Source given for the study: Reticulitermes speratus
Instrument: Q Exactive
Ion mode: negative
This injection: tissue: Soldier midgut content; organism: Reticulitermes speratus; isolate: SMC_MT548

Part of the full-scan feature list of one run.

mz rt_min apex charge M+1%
930.474 35.54 3.2e4 - -
854.550 35.54 2.8e4 - -
521.212 35.54 2.2e4 - -
231.005 35.54 1.6e4 - -
469.137 35.57 2.7e4 - -
308.935 35.69 2.4e4 - -
835.528 35.69 2.1e4 - -
698.909 35.69 1.5e4 - -
458.857 35.69 1.2e4 - -
254.975 35.72 2.5e4 - -
616.506 35.72 2.4e4 - -
851.504 35.72 2.4e4 - -
802.558 35.72 1.3e4 - -
261.851 35.76 3.1e4 - -
356.830 35.76 2.6e4 - -
350.858 35.76 2.6e4 - -
500.782 35.76 2.2e4 - -
363.955 35.76 1.9e4 - -
221.946 35.76 1.8e4 - -
252.916 35.76 1.6e4 - -
446.904 35.76 1.6e4 - -
820.596 35.79 3.1e4 - -
902.551 35.79 2.6e4 - -
869.599 35.79 2.2e4 - -
673.563 35.79 2.0e4 1 61
451.867 35.79 1.3e4 - -
241.892 35.83 1.3e4 - -
608.524 35.86 2.7e4 - -
490.285 35.86 2.0e4 - -
790.550 35.86 2.0e4 - -
716.578 35.86 1.4e4 - -
456.862 35.89 3.2e4 - -
258.952 35.89 1.8e4 - -
437.989 35.89 1.4e4 - -
712.527 35.93 2.3e4 - -
557.832 35.93 1.7e4 - -
315.964 35.93 1.4e4 - -
607.810 35.93 1.2e4 - -
449.845 35.97 2.7e4 - -
330.899 35.97 1.2e4 - -
480.989 36.00 2.2e4 - -
356.921 36.00 1.6e4 - -
790.595 36.03 3.0e4 - -
667.514 36.03 1.3e4 - -
343.893 36.03 1.2e4 - -
616.507 36.06 2.0e4 - -
275.906 36.06 1.9e4 - -
425.841 36.06 1.7e4 - -
304.939 36.06 1.7e4 - -
438.917 36.06 1.5e4 - -
845.608 36.06 1.4e4 - -
592.835 36.06 1.3e4 - -
468.822 36.06 1.2e4 - -
856.606 36.12 1.6e4 - -
254.926 36.12 1.3e4 - -
489.827 36.12 1.2e4 - -
400.908 36.16 3.1e4 - -
468.895 36.16 1.6e4 - -
555.797 36.16 1.5e4 - -
362.940 36.16 1.3e4 - -
608.809 36.16 1.2e4 - -
248.909 36.19 2.3e4 - -
598.496 36.19 2.0e4 - -
324.942 36.19 2.0e4 - -
308.960 36.19 1.6e4 - -
304.958 36.19 1.3e4 - -
439.415 36.22 3.0e4 - -
494.826 36.22 2.6e4 - -
714.543 36.22 1.5e4 - -
584.805 36.22 1.5e4 - -
816.615 36.26 2.2e4 - -
458.858 36.26 1.6e4 - -
400.857 36.26 1.3e4 - -
316.875 36.26 1.3e4 - -
376.890 36.26 1.2e4 - -
882.487 36.29 1.8e4 - -
585.819 36.29 1.4e4 - -
384.863 36.29 1.4e4 - -
614.827 36.29 1.4e4 - -
226.965 36.32 2.7e4 - -
270.900 36.32 2.4e4 - -
523.848 36.32 1.7e4 - -
572.788 36.32 1.5e4 - -
338.887 36.32 1.4e4 - -
781.525 36.32 1.3e4 - -
340.907 36.32 1.3e4 - -
422.827 36.36 1.3e4 - -
488.826 36.39 2.5e4 - -
440.791 36.39 1.8e4 - -
507.800 36.39 1.3e4 - -
768.515 36.42 2.4e4 - -
379.935 36.42 2.1e4 - -
798.609 36.42 1.9e4 - -
568.831 36.42 1.8e4 - -
336.930 36.42 1.5e4 - -
322.893 36.42 1.3e4 - -
406.853 36.42 1.3e4 - -
282.906 36.45 1.5e4 - -
430.885 36.45 1.3e4 - -
524.848 36.49 1.8e4 - -
409.036 36.49 1.3e4 - -
393.893 36.49 1.3e4 - -
824.542 36.49 1.3e4 - -
564.811 36.52 1.3e4 - -
630.801 36.56 1.6e4 - -
270.879 36.56 1.5e4 - -
407.825 36.56 1.3e4 - -
794.530 36.59 3.2e4 - -
810.502 36.59 2.2e4 - -
426.907 36.59 1.6e4 - -
396.889 36.59 1.5e4 - -
501.858 36.59 1.3e4 - -
380.843 36.59 1.3e4 - -
354.861 36.62 1.4e4 - -
399.853 36.62 1.4e4 - -
557.832 36.62 1.3e4 - -
480.169 36.62 1.3e4 - -
384.935 36.62 1.2e4 - -
530.865 36.65 2.2e4 - -
769.557 36.65 1.9e4 - -
543.799 36.65 1.4e4 - -
317.880 36.65 1.2e4 - -
307.890 36.68 1.3e4 - -
496.825 36.68 1.3e4 - -
818.531 36.71 3.4e4 - -
834.504 36.71 3.3e4 - -
718.538 36.71 2.4e4 - -
270.891 36.71 1.9e4 - -
547.153 36.71 1.7e4 - -
342.947 36.71 1.6e4 - -
500.783 36.74 2.5e4 - -
555.796 36.74 1.6e4 - -
322.885 36.74 1.4e4 - -
482.810 36.74 1.3e4 - -
796.544 36.78 1.5e4 - -
451.867 36.78 1.4e4 - -
849.595 36.81 3.3e4 - -
968.580 36.81 2.4e4 - -
1000.528 36.81 2.3e4 - -
1052.542 36.81 2.2e4 - -
357.060 36.81 1.5e4 - -
588.762 36.81 1.3e4 - -
387.113 36.81 1.3e4 - -
242.176 36.85 1.4e4 - -
343.044 36.89 1.6e4 - -
427.855 36.89 1.4e4 - -
327.877 36.89 1.2e4 - -
858.622 36.92 2.0e4 - -
452.293 36.96 1.2e4 - -
253.960 36.99 1.4e4 - -
259.933 36.99 1.3e4 - -
283.929 36.99 1.3e4 - -
257.919 37.02 3.0e4 - -
283.910 37.02 2.2e4 - -
539.822 37.02 2.2e4 - -
442.882 37.02 1.9e4 - -
305.917 37.06 1.5e4 - -
354.956 37.06 1.4e4 - -
227.894 37.06 1.4e4 - -
344.877 37.13 2.7e4 - -
384.862 37.13 1.5e4 - -
533.806 37.13 1.5e4 - -
266.968 37.13 1.3e4 - -
307.937 37.13 1.3e4 - -
472.835 37.16 2.0e4 - -
439.887 37.16 1.8e4 - -
420.985 37.16 1.3e4 - -
600.511 37.20 3.3e4 - -
228.959 37.20 2.8e4 - -
307.855 37.20 2.6e4 - -
325.906 37.20 2.3e4 - -
627.530 37.20 2.2e4 - -
786.521 37.20 2.1e4 - -
496.156 37.20 1.5e4 - -
230.985 37.23 2.4e4 - -
782.530 37.23 2.0e4 - -
239.128 37.23 1.8e4 - -
222.984 37.23 1.7e4 - -
547.153 37.23 1.7e4 - -
344.978 37.23 1.6e4 - -
237.929 37.23 1.6e4 - -
411.881 37.23 1.5e4 - -
300.004 37.23 1.3e4 - -
980.462 37.27 3.4e4 - -
886.473 37.27 3.3e4 - -
949.528 37.27 2.8e4 - -
698.909 37.27 2.7e4 - -
260.916 37.27 2.0e4 - -
229.874 37.30 2.8e4 - -
372.901 37.30 2.8e4 - -
660.708 37.30 2.3e4 - -
272.967 37.30 1.6e4 - -
462.030 37.30 1.6e4 - -
253.918 37.30 1.5e4 - -
434.164 37.30 1.4e4 - -
221.946 37.34 1.7e4 - -
387.113 37.34 1.5e4 - -
712.563 37.37 1.9e4 - -
361.889 37.40 2.1e4 - -
432.819 37.40 1.7e4 - -
252.916 37.40 1.3e4 - -
324.942 37.47 1.7e4 - -
789.547 37.47 1.5e4 - -
563.127 37.47 1.4e4 - -
732.554 37.50 2.4e4 1 45
508.872 37.53 1.8e4 - -
572.788 37.53 1.3e4 - -
336.930 37.53 1.3e4 - -
703.262 37.53 1.3e4 - -
707.527 37.56 2.5e4 1 32
433.871 37.56 2.4e4 - -
378.980 37.56 1.4e4 - -
555.797 37.60 1.2e4 - -
518.815 37.63 1.4e4 - -
302.943 37.63 1.3e4 - -
490.813 37.66 1.3e4 - -
452.293 37.66 1.3e4 - -
654.567 37.69 3.2e4 1 47
440.887 37.69 2.1e4 - -
523.848 37.69 1.7e4 - -
612.556 37.69 1.6e4 - -
416.832 37.69 1.5e4 - -
713.596 37.69 1.5e4 - -
480.851 37.69 1.3e4 - -
826.557 37.80 1.9e4 - -
624.556 37.83 3.4e4 1 41
792.611 37.83 1.8e4 1 77
842.531 37.83 1.5e4 - -
740.559 37.83 1.4e4 - -
454.891 37.83 1.4e4 - -
517.832 37.95 2.3e4 - -
695.546 37.95 1.4e4 - -
530.865 37.98 2.2e4 - -
286.865 37.98 1.7e4 - -
608.810 37.98 1.4e4 - -
539.823 38.04 2.2e4 - -
316.947 38.07 2.9e4 - -
446.904 38.07 1.4e4 - -
356.921 38.14 1.4e4 - -
270.891 38.17 1.7e4 - -
316.875 38.20 1.5e4 - -
409.867 38.23 2.2e4 - -
407.861 38.23 1.6e4 - -
536.810 38.27 1.4e4 - -
496.156 38.30 2.2e4 - -
646.775 38.30 1.8e4 - -
510.869 38.30 1.4e4 - -
467.840 38.30 1.3e4 - -
426.908 38.34 1.9e4 - -
366.867 38.34 1.6e4 - -
891.648 38.37 2.7e4 - -
428.825 38.37 1.9e4 - -
425.841 38.37 1.9e4 - -
495.843 38.37 1.5e4 - -
270.963 38.37 1.3e4 - -
546.839 38.40 3.3e4 - -
264.883 38.40 1.8e4 - -
469.780 38.43 3.0e4 - -
557.832 38.43 2.8e4 - -
524.847 38.43 2.0e4 - -
585.819 38.43 1.4e4 - -
552.856 38.46 1.5e4 - -
434.854 38.46 1.3e4 - -
327.877 38.46 1.3e4 - -
428.838 38.53 2.2e4 - -
401.925 38.53 1.5e4 - -
440.924 38.53 1.2e4 - -
601.793 38.56 1.7e4 - -
501.859 38.56 1.6e4 - -
484.869 38.63 3.2e4 - -
328.903 38.63 1.9e4 - -
660.708 38.63 1.5e4 - -
438.917 38.63 1.4e4 - -
860.638 38.69 1.8e4 1 59
294.953 38.69 1.7e4 - -
434.164 38.72 1.4e4 - -
338.887 38.72 1.3e4 - -
510.868 38.75 1.2e4 - -
508.206 38.82 1.3e4 - -
256.903 38.85 1.3e4 - -
467.841 38.85 1.3e4 - -
564.812 38.85 1.2e4 - -
330.899 38.89 1.3e4 - -
449.846 38.95 2.5e4 - -
614.827 38.95 1.5e4 - -
408.894 38.95 1.2e4 - -
518.815 38.98 1.5e4 - -
562.813 39.01 2.6e4 - -
286.969 39.01 2.5e4 - -
393.893 39.01 1.3e4 - -
473.834 39.01 1.2e4 - -
406.853 39.05 1.6e4 - -
763.607 39.08 1.8e4 - -
412.864 39.11 2.7e4 - -
254.926 39.15 1.5e4 - -
396.889 39.15 1.3e4 - -
789.624 39.21 2.5e4 - -
857.609 39.21 1.4e4 - -
476.881 39.21 1.4e4 - -
384.862 39.28 1.7e4 - -
354.861 39.28 1.6e4 - -
253.960 39.28 1.3e4 - -
856.607 39.30 1.8e4 - -
391.887 39.30 1.7e4 - -
320.886 39.32 3.2e4 - -
307.855 39.32 2.9e4 - -
307.890 39.32 1.4e4 - -
443.830 39.35 1.4e4 - -
375.843 39.35 1.3e4 - -
363.876 39.47 1.6e4 - -
452.849 39.47 1.4e4 - -
401.925 39.50 1.2e4 - -
468.895 39.53 1.7e4 - -
232.914 39.53 1.6e4 - -
391.851 39.56 3.1e4 - -
630.801 39.56 1.9e4 - -
654.578 39.58 1.3e4 - -
536.810 39.61 1.3e4 - -
627.559 39.64 1.8e4 - -
458.857 39.74 1.3e4 - -
427.855 39.81 2.2e4 - -
324.934 39.81 1.3e4 - -
452.293 39.81 1.3e4 - -
498.787 39.84 2.8e4 - -
529.800 39.84 2.2e4 - -
358.921 39.84 1.9e4 - -
451.867 39.84 1.6e4 - -
351.941 39.84 1.4e4 - -
431.996 39.84 1.3e4 - -
432.819 39.84 1.2e4 - -
660.708 39.87 2.1e4 - -
474.838 39.90 1.5e4 - -
257.959 39.90 1.4e4 - -
340.916 39.90 1.4e4 - -
308.960 39.93 1.8e4 - -
392.921 39.93 1.4e4 - -
510.800 39.93 1.3e4 - -
292.986 39.93 1.3e4 - -
592.834 39.96 1.4e4 - -
756.590 40.00 2.5e4 - -
578.787 40.09 1.5e4 - -
520.775 40.12 1.3e4 - -
758.606 40.16 2.7e4 - -
286.874 40.16 1.6e4 - -
408.894 40.20 1.3e4 - -
445.831 40.26 1.4e4 - -
568.831 40.32 2.2e4 - -
341.880 40.35 1.8e4 - -
333.894 40.35 1.2e4 - -
600.779 40.35 1.2e4 - -
585.819 40.38 1.3e4 - -
532.791 40.42 1.6e4 - -
794.606 40.42 1.5e4 - -
238.931 40.45 1.4e4 - -
663.487 40.54 1.3e4 - -
498.784 40.59 1.2e4 - -
446.859 40.70 1.4e4 - -
307.889 40.78 1.4e4 - -
266.932 40.81 1.3e4 - -
492.807 40.81 1.2e4 - -
960.568 40.89 1.7e4 - -
321.903 40.89 1.6e4 - -
475.812 40.97 2.1e4 - -
459.838 41.19 2.6e4 - -
572.789 41.28 1.3e4 - -
522.878 41.28 1.2e4 - -
703.261 41.32 1.2e4 - -
393.893 41.35 1.3e4 - -
340.916 41.35 1.3e4 - -
380.843 41.38 2.0e4 - -
480.851 41.43 1.3e4 - -
363.875 41.45 1.3e4 - -
906.599 41.54 1.5e4 - -
506.787 41.54 1.4e4 - -
360.851 41.54 1.2e4 - -
890.625 41.58 1.6e4 - -
281.924 41.58 1.4e4 - -
350.893 41.58 1.4e4 - -
408.894 41.58 1.2e4 - -
496.825 41.64 1.4e4 - -
646.775 41.64 1.3e4 - -
453.963 41.68 1.7e4 - -
302.943 41.73 1.3e4 - -
472.835 41.83 2.6e4 - -
335.861 41.83 2.1e4 - -
388.875 41.83 2.0e4 - -
338.858 41.83 1.9e4 - -
556.795 41.83 1.3e4 - -
446.859 41.83 1.3e4 - -
422.827 41.89 1.5e4 - -
490.813 41.98 1.6e4 - -
516.817 42.01 2.9e4 - -
322.893 42.01 1.5e4 - -
430.885 42.01 1.4e4 - -
298.880 42.01 1.3e4 - -
552.784 42.01 1.2e4 - -
600.778 42.04 1.5e4 - -
259.933 42.06 1.4e4 - -
335.861 42.09 1.3e4 - -
453.820 42.09 1.3e4 - -
